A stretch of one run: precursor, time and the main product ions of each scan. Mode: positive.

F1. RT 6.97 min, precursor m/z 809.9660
#1 (70.0695, 9)
#2 (72.0853, 3)
#3 (200.1521, 4)
#4 (215.1521, 12)
#5 (217.1478, 5)
#6 (229.1687, 22)
#7 (230.1719, 3)
#8 (233.1107, 3)
#9 (244.1444, 4)
#10 (245.1451, 3)
#11 (261.1405, 4)
#12 (263.1556, 24)
#13 (264.1600, 3)
#14 (286.1937, 4)
#15 (326.2245, 3)
#16 (360.2140, 100)
#17 (361.2181, 16)
#18 (376.2102, 3)
#19 (383.2534, 9)
#20 (384.2549, 3)
#21 (459.2889, 3)
#22 (809.9719, 29)

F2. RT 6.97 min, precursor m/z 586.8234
#1 (70.0692, 64)
#2 (72.0852, 24)
#3 (84.0490, 14)
#4 (86.1015, 17)
#5 (120.0881, 49)
#6 (166.0963, 58)
#7 (171.1599, 34)
#8 (199.1200, 28)
#9 (199.1567, 37)
#10 (217.1468, 19)
#11 (227.1165, 29)
#12 (229.1703, 17)
#13 (245.1287, 100)
#14 (246.1344, 14)
#15 (342.2029, 31)
#16 (392.2064, 72)
#17 (393.2083, 16)
#18 (455.2946, 24)
#19 (487.7821, 33)
#20 (488.2850, 15)
#21 (520.2736, 13)
#22 (583.3600, 26)

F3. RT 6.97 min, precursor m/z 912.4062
#1 (70.0693, 4)
#2 (147.0854, 4)
#3 (169.1440, 10)
#4 (185.1761, 3)
#5 (197.1405, 10)
#6 (199.0364, 2)
#7 (213.1732, 7)
#8 (227.0335, 4)
#9 (227.1172, 2)
#10 (244.1442, 100)
#11 (245.1475, 10)
#12 (261.0233, 45)
#13 (262.0264, 6)
#14 (263.0193, 4)
#15 (310.2319, 14)
#16 (311.2352, 2)
#17 (381.3095, 2)
#18 (409.3066, 2)
#19 (440.2780, 8)

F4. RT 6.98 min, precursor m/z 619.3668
#1 (70.0693, 61)
#2 (72.0849, 25)
#3 (86.1015, 36)
#4 (120.0878, 13)
#5 (132.1097, 26)
#6 (171.1594, 25)
#7 (199.1202, 17)
#8 (199.1573, 20)
#9 (213.1729, 18)
#10 (217.1469, 14)
#11 (227.1165, 33)
#12 (229.1690, 44)
#13 (231.1844, 21)
#14 (245.1291, 100)
#15 (246.1319, 15)
#16 (342.2031, 19)
#17 (455.2920, 14)
#18 (457.2942, 37)
#19 (553.8521, 17)
#20 (583.3606, 22)
#21 (616.8947, 19)
#22 (617.3953, 30)

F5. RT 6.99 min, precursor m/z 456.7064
#1 (70.0693, 19)
#2 (86.1019, 3)
#3 (130.0578, 5)
#4 (147.0854, 15)
#5 (169.1436, 12)
#6 (185.1759, 8)
#7 (197.1402, 6)
#8 (199.0367, 26)
#9 (212.0090, 12)
#10 (213.0155, 5)
#11 (213.1725, 8)
#12 (227.0336, 20)
#13 (227.1171, 4)
#14 (244.1441, 66)
#15 (245.1472, 8)
#16 (245.9991, 9)
#17 (261.0232, 100)
#18 (262.0260, 12)
#19 (263.0194, 12)
#20 (310.2328, 4)
#21 (409.3055, 6)
#22 (440.2771, 10)

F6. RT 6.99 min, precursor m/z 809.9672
#1 (70.0694, 6)
#2 (200.1517, 3)
#3 (215.1524, 8)
#4 (217.1472, 3)
#5 (228.1479, 4)
#6 (229.1685, 16)
#7 (230.1714, 2)
#8 (233.1099, 3)
#9 (244.1446, 3)
#10 (245.1428, 2)
#11 (263.1551, 21)
#12 (264.1583, 3)
#13 (286.1946, 2)
#14 (360.2139, 100)
#15 (361.2169, 20)
#16 (362.2187, 3)
#17 (383.2527, 8)
#18 (459.2879, 4)
#19 (638.3907, 2)
#20 (809.9705, 20)

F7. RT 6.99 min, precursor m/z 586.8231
#1 (70.0693, 46)
#2 (72.0850, 11)
#3 (86.1016, 18)
#4 (101.0765, 11)
#5 (120.0880, 37)
#6 (166.0961, 27)
#7 (171.1604, 18)
#8 (199.1196, 13)
#9 (199.1563, 14)
#10 (217.1461, 12)
#11 (219.1621, 16)
#12 (227.1172, 13)
#13 (229.1691, 15)
#14 (245.1287, 100)
#15 (246.1330, 12)
#16 (247.1590, 13)
#17 (342.2017, 19)
#18 (346.2332, 15)
#19 (392.2062, 29)
#20 (455.2917, 14)
#21 (487.7803, 13)
#22 (583.3595, 17)

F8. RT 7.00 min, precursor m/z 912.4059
#1 (70.0692, 4)
#2 (147.0853, 5)
#3 (169.1435, 10)
#4 (185.1763, 3)
#5 (197.1405, 10)
#6 (199.0367, 2)
#7 (213.1728, 7)
#8 (227.0336, 4)
#9 (227.1165, 2)
#10 (244.1441, 100)
#11 (245.1470, 11)
#12 (261.0231, 47)
#13 (262.0261, 6)
#14 (263.0192, 4)
#15 (310.2317, 15)
#16 (311.2347, 2)
#17 (381.3091, 2)
#18 (409.3062, 3)
#19 (440.2777, 8)

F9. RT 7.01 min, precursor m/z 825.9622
#1 (70.0694, 6)
#2 (197.1409, 7)
#3 (199.1200, 12)
#4 (227.1169, 33)
#5 (229.1316, 9)
#6 (230.1280, 23)
#7 (247.1451, 7)
#8 (296.2153, 17)
#9 (331.1822, 18)
#10 (342.2033, 6)
#11 (344.2029, 100)
#12 (345.2063, 16)
#13 (395.2901, 12)
#14 (397.2692, 6)
#15 (455.2932, 8)
#16 (583.3601, 24)
#17 (584.3638, 8)
#18 (626.3898, 9)
#19 (707.4523, 7)
#20 (725.4636, 51)
#21 (726.4672, 18)
#22 (727.4705, 5)

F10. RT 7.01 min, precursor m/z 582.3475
#1 (70.0692, 20)
#2 (86.1015, 4)
#3 (127.0944, 6)
#4 (130.0573, 4)
#5 (136.0841, 5)
#6 (147.0853, 19)
#7 (155.0908, 10)
#8 (183.1608, 10)
#9 (211.1570, 14)
#10 (217.1467, 3)
#11 (227.1167, 5)
#12 (229.1686, 15)
#13 (235.1589, 3)
#14 (244.1442, 100)
#15 (245.1470, 15)
#16 (263.1553, 3)
#17 (302.1691, 4)
#18 (310.2316, 9)
#19 (440.2766, 4)
#20 (512.3178, 4)
#21 (553.3686, 10)
#22 (554.3730, 3)

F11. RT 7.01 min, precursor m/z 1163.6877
#1 (183.1607, 7)
#2 (211.1576, 8)
#3 (244.1441, 100)
#4 (245.1463, 17)
#5 (310.2318, 24)
#6 (399.2283, 8)
#7 (415.2596, 9)
#8 (423.3227, 16)
#9 (440.2770, 59)
#10 (441.2805, 13)
#11 (484.3240, 7)
#12 (512.3182, 12)
#13 (553.3681, 22)
#14 (554.3714, 9)
#15 (583.3964, 10)
#16 (611.3925, 23)
#17 (612.3962, 7)
#18 (696.4872, 15)
#19 (724.4835, 48)
#20 (725.4865, 17)
#21 (920.6164, 25)
#22 (921.6187, 14)

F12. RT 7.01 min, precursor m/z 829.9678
#1 (70.0695, 17)
#2 (199.1197, 13)
#3 (211.1573, 14)
#4 (217.1465, 15)
#5 (227.1163, 29)
#6 (229.1691, 17)
#7 (230.1290, 21)
#8 (244.1440, 100)
#9 (245.1446, 21)
#10 (296.2156, 16)
#11 (326.2283, 13)
#12 (331.1829, 11)
#13 (344.2030, 63)
#14 (345.2058, 27)
#15 (583.3598, 13)
#16 (725.4634, 26)
#17 (726.4670, 28)
#18 (727.4673, 14)
#19 (826.5099, 13)
#20 (827.0110, 73)
#21 (827.5109, 45)
#22 (828.0154, 18)

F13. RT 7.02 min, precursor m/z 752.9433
#1 (70.0691, 22)
#2 (72.0845, 7)
#3 (86.1015, 6)
#4 (116.0769, 8)
#5 (183.1603, 8)
#6 (197.1408, 8)
#7 (211.1581, 10)
#8 (215.1531, 7)
#9 (227.1168, 6)
#10 (229.1695, 19)
#11 (230.1277, 24)
#12 (233.1429, 9)
#13 (244.1448, 6)
#14 (261.0231, 7)
#15 (263.1547, 31)
#16 (264.1574, 7)
#17 (326.2268, 5)
#18 (344.2032, 9)
#19 (360.2142, 100)
#20 (361.2171, 23)
#21 (459.2901, 5)
#22 (750.4385, 11)

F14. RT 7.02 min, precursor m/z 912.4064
#1 (70.0691, 7)
#2 (147.0853, 5)
#3 (169.1438, 10)
#4 (185.1757, 3)
#5 (197.1407, 11)
#6 (211.1571, 2)
#7 (213.1731, 8)
#8 (227.0332, 4)
#9 (227.1166, 4)
#10 (244.1440, 100)
#11 (245.1467, 12)
#12 (261.0231, 46)
#13 (262.0264, 6)
#14 (263.0207, 5)
#15 (310.2314, 15)
#16 (311.2339, 2)
#17 (344.2047, 2)
#18 (409.3074, 3)
#19 (440.2775, 7)
#20 (910.5826, 3)

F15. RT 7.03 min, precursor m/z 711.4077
#1 (70.0693, 15)
#2 (86.1016, 11)
#3 (101.0770, 6)
#4 (197.1406, 5)
#5 (199.1200, 22)
#6 (227.1165, 34)
#7 (229.1326, 13)
#8 (229.1690, 5)
#9 (230.1284, 5)
#10 (247.1451, 8)
#11 (296.2160, 5)
#12 (297.2055, 5)
#13 (298.1948, 13)
#14 (326.1914, 5)
#15 (342.2020, 7)
#16 (344.2028, 100)
#17 (345.2062, 17)
#18 (397.2701, 17)
#19 (455.2936, 7)
#20 (496.3433, 29)
#21 (497.3469, 8)
#22 (583.3605, 9)

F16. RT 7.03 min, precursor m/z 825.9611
#1 (197.1407, 7)
#2 (199.1199, 9)
#3 (227.1167, 31)
#4 (229.1320, 7)
#5 (230.1281, 23)
#6 (247.1447, 6)
#7 (296.2152, 17)
#8 (331.1819, 20)
#9 (342.2027, 5)
#10 (344.2031, 100)
#11 (345.2062, 16)
#12 (395.2895, 12)
#13 (397.2702, 6)
#14 (455.2931, 8)
#15 (496.3438, 6)
#16 (583.3607, 26)
#17 (584.3632, 9)
#18 (626.3885, 12)
#19 (707.4530, 9)
#20 (725.4640, 62)
#21 (726.4670, 21)
#22 (727.4709, 6)

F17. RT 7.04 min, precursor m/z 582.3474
#1 (70.0693, 19)
#2 (86.1014, 4)
#3 (110.0777, 4)
#4 (127.0941, 5)
#5 (130.0579, 4)
#6 (136.0838, 9)
#7 (147.0852, 20)
#8 (155.0910, 10)
#9 (183.1603, 11)
#10 (211.1570, 15)
#11 (227.1171, 5)
#12 (229.1687, 21)
#13 (230.1726, 4)
#14 (235.1586, 4)
#15 (244.1441, 100)
#16 (245.1467, 16)
#17 (263.1540, 5)
#18 (302.1691, 4)
#19 (310.2315, 10)
#20 (440.2778, 4)
#21 (553.3677, 10)
#22 (554.3704, 4)

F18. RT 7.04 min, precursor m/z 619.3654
#1 (70.0693, 85)
#2 (72.0849, 77)
#3 (86.1014, 54)
#4 (120.0879, 26)
#5 (132.1100, 86)
#6 (171.1597, 53)
#7 (199.1196, 44)
#8 (199.1564, 54)
#9 (213.1726, 28)
#10 (227.1171, 77)
#11 (229.1690, 34)
#12 (231.1847, 54)
#13 (245.1299, 75)
#14 (312.2479, 30)
#15 (342.2024, 37)
#16 (344.2039, 26)
#17 (455.2924, 43)
#18 (457.2944, 100)
#19 (553.8499, 53)
#20 (554.3512, 37)
#21 (583.3607, 59)
#22 (584.3624, 25)

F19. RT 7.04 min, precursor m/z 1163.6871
#1 (183.1602, 8)
#2 (211.1572, 10)
#3 (244.1445, 100)
#4 (245.1466, 17)
#5 (302.1683, 8)
#6 (310.2324, 26)
#7 (387.2639, 7)
#8 (423.3232, 18)
#9 (440.2777, 56)
#10 (441.2811, 13)
#11 (484.3210, 7)
#12 (512.3186, 12)
#13 (553.3703, 21)
#14 (554.3696, 11)
#15 (583.3979, 8)
#16 (611.3941, 24)
#17 (612.3973, 7)
#18 (696.4875, 14)
#19 (724.4846, 50)
#20 (725.4874, 20)
#21 (920.6174, 24)
#22 (921.6198, 15)

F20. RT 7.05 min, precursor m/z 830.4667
#1 (70.0694, 15)
#2 (116.0776, 9)
#3 (211.1564, 19)
#4 (217.1468, 11)
#5 (227.1161, 14)
#6 (229.1686, 20)
#7 (230.1284, 17)
#8 (244.1440, 100)
#9 (245.1446, 24)
#10 (263.1552, 8)
#11 (326.2274, 14)
#12 (344.2033, 36)
#13 (345.2052, 11)
#14 (360.2135, 9)
#15 (725.4635, 10)
#16 (726.4655, 12)
#17 (826.5117, 9)
#18 (827.0125, 8)
#19 (827.5151, 42)
#20 (828.0126, 21)
#21 (828.5219, 9)
#22 (828.5737, 9)

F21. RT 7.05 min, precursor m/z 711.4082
#1 (70.0692, 12)
#2 (86.1018, 11)
#3 (101.0771, 7)
#4 (197.1404, 4)
#5 (199.1203, 22)
#6 (227.1170, 37)
#7 (228.1203, 4)
#8 (229.1327, 13)
#9 (247.1444, 6)
#10 (296.2162, 6)
#11 (297.2065, 5)
#12 (298.1949, 15)
#13 (326.1926, 4)
#14 (342.2020, 7)
#15 (344.2030, 100)
#16 (345.2063, 16)
#17 (397.2698, 19)
#18 (398.2734, 4)
#19 (455.2934, 7)
#20 (496.3443, 32)
#21 (497.3479, 9)
#22 (583.3608, 9)

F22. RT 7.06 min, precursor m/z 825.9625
#1 (70.0693, 6)
#2 (197.1407, 7)
#3 (199.1206, 10)
#4 (227.1168, 30)
#5 (229.1327, 8)
#6 (230.1281, 21)
#7 (247.1444, 7)
#8 (296.2153, 17)
#9 (331.1819, 17)
#10 (342.2019, 6)
#11 (344.2029, 100)
#12 (345.2064, 16)
#13 (395.2898, 11)
#14 (397.2691, 6)
#15 (455.2934, 9)
#16 (527.3168, 6)
#17 (583.3604, 25)
#18 (584.3641, 9)
#19 (626.3901, 12)
#20 (707.4516, 8)
#21 (725.4636, 61)
#22 (726.4673, 22)

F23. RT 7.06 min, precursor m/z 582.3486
#1 (70.0693, 29)
#2 (86.1019, 5)
#3 (110.0782, 9)
#4 (127.0943, 5)
#5 (136.0843, 21)
#6 (147.0854, 21)
#7 (155.0907, 12)
#8 (183.1610, 18)
#9 (211.1578, 16)
#10 (217.1478, 5)
#11 (227.1164, 5)
#12 (229.1688, 50)
#13 (230.1723, 5)
#14 (235.1589, 9)
#15 (244.1442, 100)
#16 (245.1458, 17)
#17 (263.1570, 10)
#18 (310.2325, 10)
#19 (326.2284, 5)
#20 (348.2242, 6)
#21 (450.3182, 5)
#22 (553.3687, 13)

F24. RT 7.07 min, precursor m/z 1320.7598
#1 (197.1394, 4)
#2 (229.1680, 6)
#3 (296.2158, 15)
#4 (342.2027, 5)
#5 (344.2039, 7)
#6 (367.2962, 5)
#7 (395.2903, 18)
#8 (396.2918, 4)
#9 (455.2940, 11)
#10 (492.3479, 17)
#11 (583.3596, 24)
#12 (584.3641, 10)
#13 (736.4868, 7)
#14 (849.5750, 14)
#15 (850.5770, 9)
#16 (926.5556, 100)
#17 (927.5578, 47)
#18 (928.5614, 13)
#19 (977.6415, 42)
#20 (978.6465, 21)
#21 (979.6486, 7)
#22 (1025.6265, 10)

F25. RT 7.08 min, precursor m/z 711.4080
#1 (70.0693, 14)
#2 (86.1017, 11)
#3 (101.0772, 7)
#4 (197.1404, 4)
#5 (199.1199, 22)
#6 (227.1167, 37)
#7 (228.1196, 4)
#8 (229.1323, 13)
#9 (247.1446, 7)
#10 (296.2147, 5)
#11 (297.2051, 5)
#12 (298.1949, 15)
#13 (326.1908, 4)
#14 (342.2028, 9)
#15 (344.2028, 100)
#16 (345.2059, 19)
#17 (397.2693, 21)
#18 (398.2722, 5)
#19 (455.2934, 9)
#20 (496.3437, 33)
#21 (497.3467, 9)
#22 (583.3610, 9)

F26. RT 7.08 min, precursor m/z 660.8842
#1 (70.0692, 15)
#2 (86.1018, 10)
#3 (101.0771, 6)
#4 (169.1437, 10)
#5 (197.1405, 22)
#6 (199.1199, 19)
#7 (227.1165, 32)
#8 (229.1324, 13)
#9 (245.1431, 5)
#10 (247.1445, 6)
#11 (296.2151, 30)
#12 (297.2186, 5)
#13 (342.2027, 12)
#14 (344.2028, 100)
#15 (345.2063, 17)
#16 (395.2900, 33)
#17 (396.2932, 6)
#18 (427.2976, 4)
#19 (455.2931, 9)
#20 (472.2696, 7)
#21 (492.3486, 5)
#22 (583.3600, 9)

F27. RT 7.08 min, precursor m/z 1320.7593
#1 (296.2153, 16)
#2 (342.2041, 10)
#3 (344.2037, 6)
#4 (367.2912, 5)
#5 (395.2900, 27)
#6 (455.2934, 14)
#7 (472.2711, 8)
#8 (492.3484, 21)
#9 (527.3112, 5)
#10 (583.3582, 27)
#11 (584.3649, 10)
#12 (849.5745, 15)
#13 (850.5751, 9)
#14 (926.5552, 100)
#15 (927.5598, 51)
#16 (928.5614, 14)
#17 (977.6421, 42)
#18 (978.6452, 22)
#19 (979.6469, 6)
#20 (1025.6283, 9)
#21 (1318.7579, 8)

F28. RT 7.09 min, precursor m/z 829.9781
#1 (70.0693, 6)
#2 (147.0851, 7)
#3 (211.1570, 4)
#4 (217.1468, 4)
#5 (227.1169, 8)
#6 (229.1684, 4)
#7 (230.1276, 7)
#8 (244.1440, 100)
#9 (245.1464, 13)
#10 (263.1550, 3)
#11 (326.2287, 5)
#12 (344.2026, 13)
#13 (345.2066, 6)
#14 (440.2779, 8)
#15 (583.3591, 4)
#16 (584.3616, 3)
#17 (725.4609, 4)
#18 (726.4655, 6)
#19 (727.4705, 3)
#20 (827.0125, 15)
#21 (827.5125, 10)
#22 (828.0148, 3)

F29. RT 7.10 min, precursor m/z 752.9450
#1 (70.0694, 10)
#2 (72.0848, 2)
#3 (86.1014, 3)
#4 (116.0775, 4)
#5 (120.0876, 3)
#6 (183.1610, 3)
#7 (197.1398, 4)
#8 (211.1565, 6)
#9 (215.1517, 5)
#10 (229.1690, 12)
#11 (230.1279, 6)
#12 (244.1444, 4)
#13 (245.1284, 3)
#14 (261.0230, 3)
#15 (263.1560, 28)
#16 (264.1593, 4)
#17 (326.2263, 2)
#18 (344.2024, 3)
#19 (360.2136, 100)
#20 (361.2173, 21)
#21 (362.2182, 2)
#22 (459.2888, 4)

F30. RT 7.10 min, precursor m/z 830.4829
#1 (70.0693, 7)
#2 (86.1017, 2)
#3 (147.0851, 9)
#4 (169.1433, 2)
#5 (211.1572, 4)
#6 (217.1469, 4)
#7 (227.1164, 5)
#8 (229.1694, 5)
#9 (230.1270, 4)
#10 (244.1440, 100)
#11 (245.1464, 18)
#12 (255.1285, 3)
#13 (263.1559, 3)
#14 (283.1252, 3)
#15 (326.2288, 3)
#16 (344.2030, 4)
#17 (360.2153, 3)
#18 (440.2782, 7)
#19 (511.2842, 3)
#20 (583.3578, 5)
#21 (781.5060, 3)
#22 (827.5066, 5)

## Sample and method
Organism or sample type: Burkholderia
Mass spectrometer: impact
Sample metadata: genotype: wild type; extract: solid-phase extraction; medium: LB; strain: Burkholderia cenocepacia J2315
Study: Burkholderia trimethoprim LB
Accession: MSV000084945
